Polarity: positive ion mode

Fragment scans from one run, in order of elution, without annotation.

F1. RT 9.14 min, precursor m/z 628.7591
108.0883:18 117.0896:21 175.1320:18 190.9019:17 195.1479:10 252.1960:7 282.2022:6 293.7085:8 312.2203:7 411.3673:10 506.3318:7 591.3420:6 618.5750:7 625.3099:8 625.4125:6 625.9806:6 626.1060:7 628.7589:100

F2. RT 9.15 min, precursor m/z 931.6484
88.0428:8 159.1412:7 175.1306:6 177.1097:7 187.0250:6 318.2315:8 427.2503:7 714.8177:9 732.9680:9 876.6818:7 880.6044:7 888.1108:8 927.6304:7 928.6514:8 929.1550:13 929.6700:16 929.9597:7 931.6361:100

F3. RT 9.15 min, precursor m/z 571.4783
109.0735:8 137.1060:8 151.0887:9 190.9053:7 218.1161:7 285.1290:8 287.1862:7 293.1160:7 311.2583:9 411.3607:100 411.4250:9 412.3645:49 447.3284:9 567.8873:9 568.5715:13 569.2459:11 569.3121:9 569.4462:9

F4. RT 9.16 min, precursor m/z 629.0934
108.0866:9 151.0812:5 162.9178:6 166.1275:9 175.1310:9 177.1174:7 190.9029:8 194.1546:6 195.1539:6 243.1582:5 283.2610:6 293.2053:8 305.8730:10 383.2628:7 460.9658:5 625.5134:5 627.4800:7 629.0923:100

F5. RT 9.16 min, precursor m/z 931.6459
108.0852:4 206.1421:5 438.3091:4 503.3063:4 537.7435:4 539.3205:4 663.5704:3 681.4328:4 700.3640:4 716.0305:4 918.2194:4 927.6617:10 928.6412:5 929.6767:5 929.7023:6 929.9920:4 930.0964:4 931.6457:100

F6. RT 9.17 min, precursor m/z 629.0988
81.0332:6 108.0847:9 116.0788:4 175.1332:6 182.0354:5 190.8985:24 213.1143:5 215.1705:4 244.1649:10 264.1870:6 293.8755:5 307.7054:6 447.2917:7 505.3279:4 522.3804:5 626.5107:5 627.4810:7 629.0951:100

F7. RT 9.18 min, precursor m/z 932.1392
175.1351:6 204.1724:5 305.1302:4 345.2049:7 387.2259:5 401.0285:6 429.2689:6 457.2457:4 588.6296:5 634.9307:5 675.5427:6 793.9275:6 894.6158:5 927.6686:10 929.6786:14 929.9709:9 930.6364:14 932.1506:100

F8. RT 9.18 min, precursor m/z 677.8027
103.0746:16 108.0623:18 157.1115:16 175.1355:47 267.1783:23 323.2334:18 392.2681:24 429.2871:22 492.0307:18 510.1730:18 581.6918:19 637.3966:20 663.4360:19 674.4996:22 675.3884:29 675.6957:21 675.8367:22 677.7969:100

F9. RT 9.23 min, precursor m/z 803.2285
115.0793:11 117.0928:17 186.1301:10 195.1496:10 430.2813:13 445.2864:11 655.4208:10 706.7850:14 733.6220:11 787.4001:10 799.5069:12 799.5958:10 799.6583:11 799.8585:15 800.2009:32 800.6364:11 801.6254:13 803.2212:100

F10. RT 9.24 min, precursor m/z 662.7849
89.0652:16 108.0847:18 130.0965:17 151.0847:14 166.1244:13 175.1324:17 195.1472:23 206.1456:16 215.1471:24 233.1725:27 313.2146:16 343.9020:16 377.2322:12 452.7328:15 609.7346:15 659.4839:26 660.4365:22 662.7878:100

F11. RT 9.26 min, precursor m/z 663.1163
81.0341:9 87.0383:8 117.0902:10 177.1197:8 215.8209:8 293.6986:9 297.2592:9 339.8938:8 343.2138:9 429.2803:9 468.3095:8 495.2709:9 502.8132:8 551.3293:8 611.5248:12 660.6743:8 661.4937:15 663.1145:100

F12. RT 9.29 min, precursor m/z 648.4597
99.0785:80 108.0828:100 117.0920:88 118.0918:61 157.1084:65 175.1325:62 186.1432:55 233.0720:45 233.1737:69 244.1709:67 305.8698:59 310.3338:45 326.7129:61 368.3170:54 387.9610:49 645.1811:64 645.4780:76 646.4850:63

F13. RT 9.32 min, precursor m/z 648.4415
117.0891:19 146.9565:11 175.1394:21 176.7953:10 186.1771:11 195.1480:12 208.9129:14 215.1512:10 267.1796:11 273.1880:23 301.2014:11 409.2721:11 438.2858:15 467.2976:11 644.3846:13 645.4564:23 646.5168:22 648.4435:100

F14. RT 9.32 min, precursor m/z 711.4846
117.0923:39 153.0827:18 195.1439:21 196.8571:20 208.1432:21 283.2644:19 291.2071:22 301.1913:18 323.1989:18 339.7390:25 341.2658:18 359.8260:20 393.3566:20 547.8817:18 692.4725:21 708.4649:29 709.4948:19 711.4849:100

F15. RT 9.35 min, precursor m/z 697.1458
173.0881:29 177.1158:46 185.1186:28 190.8981:54 215.1432:33 242.8292:24 273.1916:23 286.8556:22 311.2925:26 319.0240:22 464.3938:26 482.3148:23 622.7593:26 694.1727:24 694.4858:45 695.0126:22 695.4770:51 697.1366:100

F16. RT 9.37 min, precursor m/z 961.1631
190.9024:26 206.9188:12 236.1814:15 302.1457:16 409.2555:12 512.9027:12 662.7825:16 679.4552:13 791.5836:12 795.2935:11 806.7839:11 851.3121:13 851.9053:12 879.9320:13 956.9544:16 957.6940:12 959.6201:12 961.1633:100

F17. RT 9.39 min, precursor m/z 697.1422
117.0902:29 130.1022:15 137.1083:32 190.9037:22 233.1733:21 237.1673:11 254.1923:11 306.8653:14 309.2168:12 317.8918:13 358.8104:17 399.2683:14 460.2938:13 480.9091:12 487.3367:12 693.4727:13 695.4781:13 697.1356:100

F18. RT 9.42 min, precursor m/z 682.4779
99.0752:53 101.0967:55 108.0823:65 215.1464:100 226.1736:40 253.8481:49 286.2086:42 320.8096:45 447.2923:44 448.5376:42 645.4654:76 679.2463:55 679.4566:83 679.5150:57 679.5538:61 680.4558:87 680.5929:65 680.9510:47

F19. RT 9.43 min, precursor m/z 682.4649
115.0724:14 117.0902:12 130.0995:11 131.1017:11 157.1187:11 166.1451:10 195.1411:10 233.1775:11 287.8481:10 291.2141:12 302.1520:10 415.9241:10 513.2582:10 664.4694:18 680.4771:18 680.5143:15 680.9585:37 682.4645:100

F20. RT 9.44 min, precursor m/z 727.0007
99.0798:15 135.0988:9 145.1205:8 178.0101:10 295.2074:10 401.2954:11 413.3705:9 419.2677:8 438.2992:10 443.3135:9 453.8258:9 576.3834:11 657.1016:10 681.2039:11 723.4816:20 724.2207:9 724.9752:19 726.9956:100

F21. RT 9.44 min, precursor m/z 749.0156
166.1313:12 173.0746:13 195.1468:11 233.1705:12 237.1509:12 263.1676:14 273.1890:12 283.2579:15 697.1439:23 697.4749:12 745.4973:55 745.8381:17 746.0297:23 746.1846:17 746.4997:40 746.7102:12 747.0409:15 749.0204:100

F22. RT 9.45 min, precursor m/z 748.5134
115.0768:19 175.1408:14 179.0984:14 195.1351:19 273.1861:17 282.2830:13 287.9481:13 371.2342:14 461.2965:13 462.2874:13 493.3010:14 745.5087:67 745.8450:78 746.1691:93 746.4949:44 746.5355:33 746.7485:13 748.5157:100

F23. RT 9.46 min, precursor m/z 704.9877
166.1305:12 175.1326:18 190.8988:15 203.0570:29 283.2659:27 315.2007:18 419.1786:18 446.8107:16 576.3746:12 591.8857:12 645.7500:14 648.7672:22 700.9861:14 702.5095:48 703.0189:18 703.2697:13 703.4834:23 704.9841:100

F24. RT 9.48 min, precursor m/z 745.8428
77.0572:14 166.1365:16 195.1182:17 244.1637:15 267.1775:14 283.2597:19 300.0580:17 325.1965:14 407.7491:22 540.0072:17 554.3865:19 586.5497:14 687.0414:17 742.5236:17 743.4986:17 743.5496:39 743.5989:19 745.8431:100

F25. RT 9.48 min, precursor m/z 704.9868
115.0752:13 197.1177:10 203.0474:11 283.2619:12 312.3023:10 412.3625:12 460.3040:10 574.9002:10 660.1793:11 682.4588:11 701.4689:15 701.5418:10 702.0490:11 702.5189:11 702.9653:14 703.1428:13 703.4788:28 704.9893:100

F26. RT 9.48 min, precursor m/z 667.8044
101.0769:37 151.0697:23 195.8033:31 229.8331:28 283.2677:28 300.6752:34 345.2227:39 352.8154:29 360.2445:25 389.2467:32 430.2907:35 447.2797:25 505.3372:33 634.6181:28 648.5893:24 665.2418:39 665.4515:100 665.9331:26

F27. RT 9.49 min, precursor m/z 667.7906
108.0871:16 117.0930:25 137.1087:16 157.1274:17 166.1282:20 175.1276:19 195.1501:10 215.1496:24 233.1754:14 235.1560:15 249.8370:11 267.1776:15 282.8220:12 425.2958:13 563.3699:17 633.3390:11 665.4508:29 667.7894:100

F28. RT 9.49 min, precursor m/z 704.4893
163.1069:7 176.1370:7 283.2384:11 283.2550:10 306.7751:7 342.2202:8 372.2693:7 402.2587:7 526.8771:7 532.3829:8 555.4735:7 649.1119:11 663.9455:8 667.7786:7 682.4452:7 701.4977:12 701.5675:9 704.4897:100

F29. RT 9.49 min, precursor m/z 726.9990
117.0912:19 166.1246:15 211.1176:15 283.2644:30 291.1479:16 303.1797:15 424.7831:15 627.5783:14 667.6832:17 667.7804:18 685.4434:26 686.4274:19 723.4800:37 724.5012:33 724.5581:16 725.0292:19 725.4957:30 727.0001:100

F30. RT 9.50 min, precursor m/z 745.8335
99.0781:23 124.0791:18 244.1681:29 284.2683:19 311.8944:18 351.7281:15 431.3007:14 487.3610:14 505.3417:21 574.9711:15 641.3752:15 648.2288:15 660.9564:16 661.4724:17 743.5200:18 743.5700:28 744.2001:15 745.8400:100

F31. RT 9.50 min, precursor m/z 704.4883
154.1124:6 203.0535:9 221.1454:7 263.1262:6 273.1756:8 283.2656:16 289.0984:6 356.7701:6 417.2655:7 542.8735:7 557.8120:6 620.5551:6 627.4006:8 700.8051:6 701.8080:11 702.5336:9 702.5756:7 704.4832:100

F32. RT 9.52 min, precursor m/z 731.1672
79.0668:10 97.0637:11 117.0917:21 166.1270:11 175.1322:11 177.1159:15 283.2645:10 477.3154:12 596.0695:13 704.9853:14 727.4977:51 727.9979:14 728.9728:10 729.2551:15 729.4824:14 729.5410:21 729.6230:13 731.1667:100

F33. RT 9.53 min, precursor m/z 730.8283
108.0847:8 115.0741:11 175.1335:13 181.1024:8 209.0696:8 225.1254:8 233.1702:15 350.2234:9 365.1896:11 726.5017:8 726.9976:33 727.5122:22 728.0190:12 728.7338:11 728.9918:11 729.1703:11 729.2357:12 730.8229:100

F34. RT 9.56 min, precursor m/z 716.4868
97.0250:9 108.0838:9 157.0879:9 173.0869:15 175.1308:13 209.0714:14 253.1919:9 283.2637:23 307.9063:10 343.9012:10 351.9295:10 453.2994:14 463.3167:10 695.7994:10 713.5389:11 714.4893:9 714.8383:15 716.4948:100

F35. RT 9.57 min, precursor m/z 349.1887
81.0705:4 121.0649:4 137.0563:4 309.2065:6 314.1154:4 347.1533:3 347.1807:10 349.1844:100

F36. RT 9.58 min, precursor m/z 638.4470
80.0258:6 81.0311:7 135.0429:5 217.0509:6 224.2358:6 236.2531:10 258.0435:6 272.0798:5 300.2862:6 367.3869:7 415.7342:8 620.5832:16 634.1882:8 635.4440:7 635.6229:6 635.9775:6 636.4581:7 638.4484:100

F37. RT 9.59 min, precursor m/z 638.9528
114.1292:7 115.0579:8 115.0752:11 135.0776:9 171.1021:7 236.2376:9 283.2629:9 284.2738:10 353.2139:7 430.9424:10 603.6094:8 623.4653:8 623.6597:8 635.9607:15 636.4448:18 637.3908:8 637.4463:12 638.9498:100

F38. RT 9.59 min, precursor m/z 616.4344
212.9114:22 228.9087:20 245.9310:35 247.9367:26 248.9185:22 269.9391:33 274.9412:22 285.2113:23 285.9476:21 331.9566:21 332.0197:20 369.1848:21 393.9686:42 413.9809:51 455.9844:26 477.9870:28 540.0024:56 616.4350:100

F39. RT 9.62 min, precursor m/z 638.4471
99.1169:5 195.8025:5 199.0931:5 222.1447:4 239.2370:5 247.8246:5 264.1705:4 265.8305:5 283.2639:12 302.8884:5 489.3168:5 562.0806:4 599.5641:4 620.6051:6 635.4304:5 635.9579:9 636.4913:6 638.4464:100

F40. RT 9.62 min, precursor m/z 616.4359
190.9718:9 244.9249:10 245.9360:25 246.9254:14 247.9307:9 269.9365:10 270.0066:9 283.2638:16 287.9459:11 331.9531:11 393.9717:10 455.9969:12 475.9933:20 477.9876:17 540.0103:29 558.0297:11 612.9103:10 616.4312:100

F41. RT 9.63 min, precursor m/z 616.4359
227.9206:7 233.1698:7 241.9393:8 245.9403:15 247.9395:11 265.9414:6 289.9394:6 290.9264:9 329.9663:8 351.9628:12 393.9751:12 413.9759:9 475.9938:8 477.9969:7 540.0048:21 613.5200:7 613.9651:11 616.4365:100

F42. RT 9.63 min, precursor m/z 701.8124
87.0436:12 166.1049:9 235.1647:9 331.1938:9 378.3232:8 389.2707:9 517.3391:9 525.3724:9 545.3751:9 563.3748:9 623.4118:9 698.4829:8 698.7849:10 699.2392:8 699.5674:10 700.0704:10 700.1147:9 701.8084:100

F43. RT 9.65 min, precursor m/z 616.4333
185.9826:12 204.9738:11 212.9147:14 245.9389:15 248.9161:11 266.9265:11 287.9469:12 316.9393:10 329.9551:10 331.9543:10 413.9739:10 455.9919:12 476.0051:14 477.9909:15 540.0016:31 558.0172:27 613.3313:10 616.4290:100

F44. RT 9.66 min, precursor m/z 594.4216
126.0824:8 133.9783:5 184.9270:6 250.9489:5 251.1232:6 312.3195:5 317.0155:6 333.1043:6 334.8927:5 356.9714:7 365.1964:9 372.2810:8 485.3122:6 554.8688:8 591.4362:12 591.6416:7 591.6907:7 594.4236:100

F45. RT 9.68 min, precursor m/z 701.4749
117.0908:6 196.1348:6 203.0568:9 247.8274:7 254.1837:7 259.1738:7 293.2073:6 297.8485:7 367.2752:6 542.3920:7 563.3746:8 635.2914:6 661.4845:6 698.4247:13 698.5262:9 698.8295:7 699.4393:11 701.4794:100

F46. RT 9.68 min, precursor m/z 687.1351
176.1387:9 190.9017:13 200.8595:9 217.1110:9 353.1250:10 380.2571:10 425.2805:9 445.2648:9 505.3271:13 521.2515:11 538.3552:9 563.3633:9 677.4544:11 680.4851:9 684.4608:18 685.4360:34 685.5200:12 687.1379:100

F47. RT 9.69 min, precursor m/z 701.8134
115.9625:28 137.1105:14 173.0825:15 199.1017:20 202.0919:15 235.0742:15 262.8390:16 268.1893:24 276.1918:21 282.2863:16 311.2621:16 438.7974:20 466.2941:15 489.8182:14 505.3232:15 539.2081:14 698.4661:25 701.8075:100

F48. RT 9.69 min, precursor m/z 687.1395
87.0464:11 223.8122:9 229.8221:8 267.1720:9 359.0646:14 389.2533:10 409.2727:9 449.3081:9 488.3029:10 498.1971:9 534.3479:12 558.8666:8 582.8771:8 623.4213:9 676.3270:10 683.4878:11 685.4388:20 687.1343:100

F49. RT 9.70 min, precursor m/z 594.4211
83.0833:4 127.1448:5 155.0782:5 183.0533:4 191.0665:4 208.9104:5 209.0895:5 262.0404:4 272.9747:5 282.2707:4 308.0767:6 312.3354:4 365.1044:6 410.7638:4 591.1712:5 591.9509:8 592.4476:6 594.4219:100

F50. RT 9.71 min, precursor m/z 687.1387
99.0795:12 117.0927:13 166.1284:20 175.0708:9 175.1354:12 190.9035:14 207.1413:9 241.1712:11 244.1771:10 279.6908:9 285.7099:9 301.2000:11 403.2503:14 563.3751:11 644.0396:11 684.4667:18 685.4556:19 687.1406:100

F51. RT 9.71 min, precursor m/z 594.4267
166.0592:8 173.0785:12 176.9732:6 195.0192:9 214.0033:7 218.8956:7 252.8772:8 267.1524:7 283.2739:12 299.1394:10 310.3217:10 311.2534:7 389.2722:11 427.9065:7 557.3207:9 591.6198:14 592.4310:14 594.4232:100

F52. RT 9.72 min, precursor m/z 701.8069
115.0751:6 176.1326:8 210.8073:7 264.1852:6 267.1778:6 273.9371:6 317.1836:6 325.2105:7 331.2171:6 368.7523:7 374.2268:6 397.9404:6 497.3241:6 567.0374:6 696.3853:9 698.1921:7 698.4953:7 701.8141:100

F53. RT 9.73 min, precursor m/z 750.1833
99.0809:29 101.0969:31 241.1411:29 273.1888:31 325.0330:29 350.1536:29 366.2254:30 446.2839:31 637.3499:33 697.4684:33 717.5073:32 741.4984:30 746.9094:30 747.0225:57 747.9980:40 748.1755:38 748.4973:46 750.1850:100

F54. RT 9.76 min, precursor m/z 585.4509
82.9459:6 123.0410:7 127.1106:4 170.0044:5 190.9036:7 197.0708:6 208.9091:4 250.8530:6 273.1721:5 299.1280:5 326.7785:4 473.9474:5 507.1794:4 512.0734:5 525.3303:6 540.8803:5 583.5182:6 585.4503:100

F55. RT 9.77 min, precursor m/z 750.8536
115.0388:56 117.0936:71 157.1156:53 175.1310:66 185.1198:49 234.8343:59 271.1501:63 293.0351:54 440.9501:54 475.3001:68 701.4864:81 717.3585:63 719.1375:53 726.0071:54 734.5102:59 747.0196:76 747.5219:91 748.1895:100

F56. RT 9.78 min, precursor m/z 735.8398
175.1303:32 279.2326:21 294.2061:26 309.2042:26 447.2959:25 466.3023:23 492.6599:26 545.3684:29 628.7488:21 640.5031:23 648.8978:27 717.4815:25 721.6674:21 733.3314:26 733.5016:84 733.9824:29 734.1254:23 735.8405:100

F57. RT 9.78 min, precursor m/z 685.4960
137.1053:70 173.0761:47 233.1740:100 253.0701:52 325.8670:55 331.2155:57 355.1620:50 494.2790:52 545.3587:48 607.4027:70 649.0928:60 670.4678:53 671.4468:48 677.9663:62 681.7138:55 683.3400:58 683.4760:55 683.9505:48

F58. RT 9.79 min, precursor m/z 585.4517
163.0136:2 171.0005:3 180.8693:2 251.0932:2 257.2495:2 282.1006:2 290.1101:3 362.9977:3 408.9787:2 413.1693:2 486.3574:2 487.3571:2 527.1885:2 560.1691:2 582.7197:2 583.3397:2 583.3909:2 585.4492:100

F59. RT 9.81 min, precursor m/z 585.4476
143.1048:3 173.0811:4 177.1118:3 190.9043:3 243.1758:4 267.1458:4 283.2661:4 310.3062:4 365.1911:4 394.9692:3 437.2712:5 497.3340:4 530.3834:6 555.6651:5 558.0193:4 582.5185:5 583.4029:3 585.4475:100

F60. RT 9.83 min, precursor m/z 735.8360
115.0782:8 173.0711:16 195.1496:7 244.1682:8 255.2555:7 341.0974:6 365.2500:9 663.3782:9 687.4761:8 695.7114:8 732.0312:7 732.4156:7 732.5034:7 732.9913:8 733.4889:19 733.8577:9 734.0047:13 735.8332:100

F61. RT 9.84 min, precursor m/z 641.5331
120.9741:7 233.0344:7 251.1235:8 269.1548:9 271.1165:7 410.1033:9 468.0612:8 472.2275:11 474.3152:7 489.2313:7 597.2999:9 611.4564:9 638.1046:8 638.1692:16 638.4448:15 639.0835:9 639.4545:7 641.5320:100

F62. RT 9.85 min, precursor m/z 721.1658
117.0897:15 166.1248:10 285.1907:11 329.2451:12 535.3430:13 561.3560:13 594.4033:10 717.7377:26 717.9830:14 718.2135:10 718.4594:14 718.4998:23 718.7110:17 718.7919:11 719.1674:10 719.4147:19 719.5172:19 721.1555:100

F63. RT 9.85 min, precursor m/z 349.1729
89.0595:53 114.0620:65 133.0892:70 142.9991:83 152.0994:48 170.0718:63 217.0737:45 233.1126:53 250.9827:40 277.1487:50 316.1406:60 329.1813:75 344.8669:53 347.1393:100 347.1653:98

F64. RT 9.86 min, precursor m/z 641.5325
161.0766:4 185.1332:4 203.0519:5 243.9818:4 284.8253:4 293.1401:4 345.1456:4 347.7302:4 364.9680:4 369.7805:4 479.2989:4 525.2103:4 638.0839:4 638.4158:9 639.2526:4 639.3275:6 639.7499:4 641.5347:100

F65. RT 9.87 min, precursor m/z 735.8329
117.0899:8 351.2143:7 388.2652:7 423.2930:7 424.7741:8 438.3318:8 441.3246:8 460.3062:8 611.9070:7 671.7781:8 679.3743:8 698.5348:10 703.8481:8 711.4723:9 732.4968:9 732.9673:17 733.5323:11 735.8325:100

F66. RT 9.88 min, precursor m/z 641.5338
187.1218:5 212.0948:5 217.1041:6 309.0897:5 329.2080:6 338.1288:5 360.2316:6 409.9381:5 454.9640:5 522.9132:5 593.3167:4 616.4221:5 638.4324:5 638.7153:6 639.4249:8 639.5156:7 639.9495:9 641.5328:100

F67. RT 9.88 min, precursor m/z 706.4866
130.0983:12 175.1109:10 187.0432:9 190.8996:11 197.0119:11 203.0567:9 208.1320:10 209.0785:9 251.0621:11 323.8813:11 467.8099:11 474.6512:10 532.3515:11 649.4316:15 667.4189:11 703.4713:10 703.5023:11 706.4804:100

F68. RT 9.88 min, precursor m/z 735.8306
159.1254:9 172.0843:10 191.1054:10 194.1178:10 264.1588:9 303.9037:9 355.2087:9 431.1825:10 447.2559:10 467.3020:10 678.2283:9 711.8502:11 732.2196:11 732.5027:20 733.3364:10 733.8264:18 734.3114:9 735.8367:100

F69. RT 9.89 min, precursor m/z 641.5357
186.1261:4 247.1162:4 277.1363:3 282.7964:7 301.0703:4 302.2106:3 309.1307:4 315.1317:3 341.2347:4 432.2858:4 433.0446:5 554.3709:3 596.5772:3 603.7823:4 638.9542:3 639.4313:8 639.4968:5 641.5334:100

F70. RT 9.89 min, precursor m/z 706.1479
152.8501:21 166.1234:13 197.0464:14 203.0446:20 238.8239:12 277.1819:14 317.8789:12 323.3547:15 491.3219:12 500.5172:12 607.8907:12 667.2114:16 672.1628:16 672.2056:12 703.5193:25 704.5035:16 704.6177:20 706.1575:100

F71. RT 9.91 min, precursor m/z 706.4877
81.0329:11 117.0905:12 174.0697:10 190.9010:12 232.1160:10 241.1519:10 247.8183:12 290.1805:12 340.7299:10 677.4589:11 703.3478:12 703.4935:19 703.6036:16 703.8062:15 703.9718:13 704.0267:13 704.5020:17 706.4828:100

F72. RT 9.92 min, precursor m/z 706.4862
99.0773:12 108.0863:19 117.0924:10 137.1069:8 214.1217:9 291.2546:7 305.2054:8 510.3390:8 539.8113:8 560.1363:8 638.6658:8 659.9277:11 703.4731:12 703.5072:20 703.8319:8 704.0132:8 704.6810:9 706.4850:100

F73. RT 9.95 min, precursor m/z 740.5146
81.0331:9 147.1280:9 233.1654:9 306.9442:10 411.2174:9 463.2491:9 478.1394:10 478.4205:11 487.3263:10 499.6768:10 527.3415:11 721.1686:9 721.8140:9 736.5093:21 737.1987:17 737.5078:18 738.5430:11 740.5187:100

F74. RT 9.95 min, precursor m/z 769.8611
137.1058:24 418.2963:30 421.2402:29 449.2553:27 461.3334:20 670.6479:39 689.4879:20 737.5136:24 741.0335:21 759.5287:23 766.0332:29 766.1687:20 766.8352:30 767.4968:36 767.6061:45 767.8454:21 768.0603:43 769.8621:100
